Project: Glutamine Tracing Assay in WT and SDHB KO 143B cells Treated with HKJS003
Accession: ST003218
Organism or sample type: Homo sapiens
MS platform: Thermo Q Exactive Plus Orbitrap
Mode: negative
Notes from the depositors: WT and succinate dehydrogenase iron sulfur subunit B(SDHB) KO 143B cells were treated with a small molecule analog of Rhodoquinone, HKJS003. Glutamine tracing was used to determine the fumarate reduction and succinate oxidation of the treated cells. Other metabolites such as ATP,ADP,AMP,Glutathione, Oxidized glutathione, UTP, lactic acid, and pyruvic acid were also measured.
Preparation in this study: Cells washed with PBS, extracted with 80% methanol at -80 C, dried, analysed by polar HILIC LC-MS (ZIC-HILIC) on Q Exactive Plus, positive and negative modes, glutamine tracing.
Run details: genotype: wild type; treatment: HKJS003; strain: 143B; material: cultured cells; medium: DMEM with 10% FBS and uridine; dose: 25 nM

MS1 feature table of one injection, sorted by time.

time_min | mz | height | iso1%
9.90 | 159.102 | 9.6e4 | -
9.90 | 388.959 | 7.9e4 | -
9.90 | 88.003 | 7.7e4 | -
9.90 | 535.038 | 7.4e4 | 19
9.90 | 162.893 | 7.3e4 | -
9.90 | 208.084 | 7.0e4 | -
9.90 | 265.148 | 7.0e4 | -
9.90 | 625.936 | 5.7e4 | -
9.90 | 141.066 | 5.5e4 | -
9.90 | 129.030 | 5.4e4 | -
9.90 | 172.105 | 5.3e4 | -
9.90 | 545.970 | 6.8e4 | 29
9.90 | 625.948 | 5.3e4 | -
9.92 | 184.001 | 2.4e5 | -
9.92 | 227.105 | 9.3e4 | -
9.92 | 153.091 | 7.1e4 | -
9.92 | 126.019 | 6.4e4 | -
9.92 | 150.001 | 5.5e4 | -
9.93 | 509.977 | 7.2e4 | 17
9.95 | 573.964 | 1.1e5 | 29
9.95 | 226.996 | 5.2e4 | -
9.95 | 282.021 | 1.8e5 | 21
9.97 | 664.974 | 1.7e5 | 27
9.97 | 569.056 | 1.1e5 | -
9.97 | 169.123 | 6.4e4 | -
9.98 | 275.872 | 1.2e5 | -
9.98 | 570.053 | 6.5e4 | 19
10.00 | 94.003 | 2.2e5 | -
10.00 | 685.008 | 1.6e5 | 20
10.00 | 587.032 | 1.3e5 | 16
10.02 | 118.950 | 1.3e5 | -
10.02 | 84.027 | 5.3e4 | -
10.05 | 225.089 | 3.0e5 | -
10.05 | 228.089 | 2.9e5 | -
10.05 | 196.062 | 2.5e5 | -
10.05 | 243.100 | 1.9e5 | -
10.05 | 143.036 | 1.9e5 | -
10.05 | 226.073 | 1.7e5 | -
10.05 | 229.084 | 1.7e5 | -
10.05 | 237.089 | 1.6e5 | -
